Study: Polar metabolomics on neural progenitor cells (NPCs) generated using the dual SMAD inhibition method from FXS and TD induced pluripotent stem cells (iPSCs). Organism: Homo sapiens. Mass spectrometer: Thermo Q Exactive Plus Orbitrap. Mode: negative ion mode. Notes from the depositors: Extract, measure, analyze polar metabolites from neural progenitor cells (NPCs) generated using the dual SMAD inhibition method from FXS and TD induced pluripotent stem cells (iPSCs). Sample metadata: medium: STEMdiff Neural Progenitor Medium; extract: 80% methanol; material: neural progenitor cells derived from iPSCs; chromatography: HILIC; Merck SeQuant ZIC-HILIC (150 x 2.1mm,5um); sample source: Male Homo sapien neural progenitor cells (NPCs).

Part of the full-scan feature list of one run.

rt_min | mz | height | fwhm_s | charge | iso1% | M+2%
8.03 | 375.090 | 1.6e5 | 7 | - | - | -
8.03 | 545.103 | 1.4e5 | 7 | 1 | 26 | -
8.03 | 523.120 | 1.4e5 | 8 | - | - | -
8.03 | 419.066 | 1.3e5 | 8 | - | - | -
8.03 | 548.173 | 1.3e5 | 14 | - | - | -
8.05 | 196.062 | 4.1e5 | 7 | - | - | -
8.05 | 353.120 | 3.3e5 | 7 | - | - | -
8.05 | 177.053 | 2.8e5 | 11 | - | - | -
8.05 | 203.057 | 2.7e5 | 31 | - | - | -
8.05 | 72.008 | 2.5e5 | 14 | - | - | -
8.05 | 149.035 | 2.5e5 | 4 | - | - | -
8.05 | 172.051 | 2.3e5 | 6 | - | - | -
8.05 | 180.077 | 2.3e5 | 6 | - | - | -
8.05 | 185.046 | 2.2e5 | 7 | - | - | -
8.05 | 188.093 | 2.2e5 | 7 | - | - | -
8.05 | 103.998 | 2.1e5 | 27 | - | - | -
8.05 | 159.042 | 2.0e5 | 8 | - | - | -
8.05 | 219.088 | 1.8e5 | 6 | - | - | -
8.05 | 121.059 | 1.7e5 | 7 | - | - | -
8.05 | 356.120 | 1.7e5 | 8 | - | - | -
8.05 | 359.120 | 1.5e5 | 13 | - | - | -
8.05 | 248.079 | 1.3e5 | 6 | - | - | -
8.05 | 127.014 | 1.3e5 | 6 | - | - | -
8.05 | 139.014 | 1.3e5 | 13 | - | - | -
8.05 | 544.170 | 1.3e5 | 8 | 1 | 25 | -
8.05 | 99.055 | 1.3e5 | 13 | - | - | -
8.05 | 279.034 | 3.5e5 | 10 | - | - | -
8.05 | 442.083 | 2.5e5 | 9 | 1 | 16 | -
8.05 | 555.155 | 1.7e5 | 14 | 1 | 24 | -
8.05 | 376.069 | 1.3e5 | 10 | - | - | -
8.07 | 307.115 | 7.3e5 | 11 | 1 | 14 | 12
8.07 | 156.066 | 5.0e5 | 11 | - | - | -
8.07 | 204.088 | 3.5e5 | 24 | - | - | -
8.07 | 293.027 | 2.7e5 | 10 | - | - | -
8.07 | 162.030 | 2.7e5 | 7 | - | - | -
8.07 | 112.076 | 2.3e5 | 10 | - | - | -
8.07 | 201.089 | 2.0e5 | 6 | - | - | -
8.07 | 168.041 | 1.9e5 | 10 | - | - | -
8.07 | 406.116 | 1.9e5 | 8 | 1 | 19 | -
8.07 | 187.073 | 1.9e5 | 37 | - | - | -
8.07 | 197.082 | 1.8e5 | 6 | - | - | -
8.07 | 182.056 | 1.8e5 | 13 | - | - | -
8.07 | 100.003 | 1.7e5 | 10 | - | - | -
8.07 | 153.066 | 1.7e5 | 6 | - | - | -
8.07 | 279.164 | 1.6e5 | 13 | - | - | -
8.07 | 187.097 | 1.4e5 | 7 | - | - | -
8.07 | 220.028 | 1.3e5 | 6 | - | - | -
8.07 | 137.054 | 1.3e5 | 13 | - | - | -
8.08 | 344.108 | 3.2e5 | 7 | - | - | -
8.08 | 318.076 | 1.9e5 | 11 | - | - | -
8.10 | 231.098 | 7.3e5 | 14 | 1 | 10 | -
8.10 | 242.991 | 3.0e5 | 18 | - | - | -
8.10 | 203.020 | 3.0e5 | 10 | - | - | -
8.10 | 307.058 | 2.7e5 | 6 | - | - | -
8.10 | 262.050 | 2.5e5 | 8 | - | - | -
8.10 | 122.032 | 2.1e5 | 11 | - | - | -
8.10 | 95.060 | 2.0e5 | 25 | - | - | -
8.10 | 366.090 | 1.9e5 | 6 | - | - | -
8.10 | 395.064 | 1.6e5 | 13 | - | - | -
8.10 | 239.065 | 1.5e5 | 4 | - | - | -
8.12 | 368.084 | 3.5e5 | 10 | 1 | 12 | -
8.12 | 236.023 | 2.3e5 | 10 | - | - | -
8.12 | 125.023 | 2.1e5 | 30 | - | - | -
8.14 | 239.014 | 2.9e5 | 6 | - | - | -
8.14 | 662.604 | 1.9e5 | 7 | - | - | -
8.14 | 793.105 | 1.9e5 | 7 | - | - | -
8.14 | 319.027 | 1.9e5 | 7 | - | - | -
8.14 | 365.135 | 1.4e5 | 13 | 1 | 21 | -
8.15 | 276.064 | 1.3e6 | 9 | 1 | 7 | 3
8.15 | 362.078 | 1.1e6 | 8 | - | - | -
8.15 | 360.074 | 8.3e5 | 10 | 1 | 12 | -
8.15 | 444.115 | 1.6e5 | 16 | - | - | -
8.17 | 175.015 | 9.2e5 | 13 | - | - | -
8.17 | 87.044 | 6.4e5 | 14 | - | - | -
8.17 | 101.071 | 3.9e5 | 13 | - | - | -
8.17 | 175.013 | 3.8e5 | 15 | - | - | -
8.17 | 270.066 | 3.4e5 | 8 | - | - | -
8.17 | 282.029 | 3.2e5 | 8 | - | - | -
8.17 | 359.078 | 2.1e5 | 12 | - | - | -
8.17 | 830.154 | 1.8e5 | 11 | - | - | -
8.17 | 457.168 | 1.4e5 | 8 | - | - | -
8.17 | 241.012 | 5.1e5 | 9 | 1 | 13 | -
8.17 | 422.121 | 2.2e5 | 13 | 1 | 27 | 13
8.19 | 313.113 | 1.2e6 | 16 | 1 | 12 | -
8.19 | 319.078 | 1.1e6 | 10 | 1 | 12 | 2
8.19 | 300.040 | 6.5e5 | 10 | 1 | 13 | -
8.19 | 337.089 | 5.5e5 | 8 | - | - | -
8.19 | 131.045 | 4.4e5 | 11 | - | - | -
8.19 | 174.998 | 3.4e5 | 6 | - | - | -
8.19 | 165.018 | 3.3e5 | 14 | - | - | -
8.19 | 771.123 | 3.1e5 | 10 | - | - | -
8.19 | 259.057 | 2.6e5 | 10 | - | - | -
8.19 | 394.099 | 2.3e5 | 8 | - | - | -
8.19 | 115.050 | 1.9e5 | 57 | - | - | -
8.19 | 126.002 | 1.9e5 | 10 | - | - | -
8.19 | 178.032 | 1.7e5 | 13 | - | - | -
8.19 | 73.568 | 1.7e5 | 7 | - | - | -
8.19 | 99.055 | 1.6e5 | 13 | - | - | -
8.19 | 336.105 | 1.4e5 | 10 | - | - | -
8.21 | 375.038 | 9.8e5 | 9 | 1 | 18 | 3
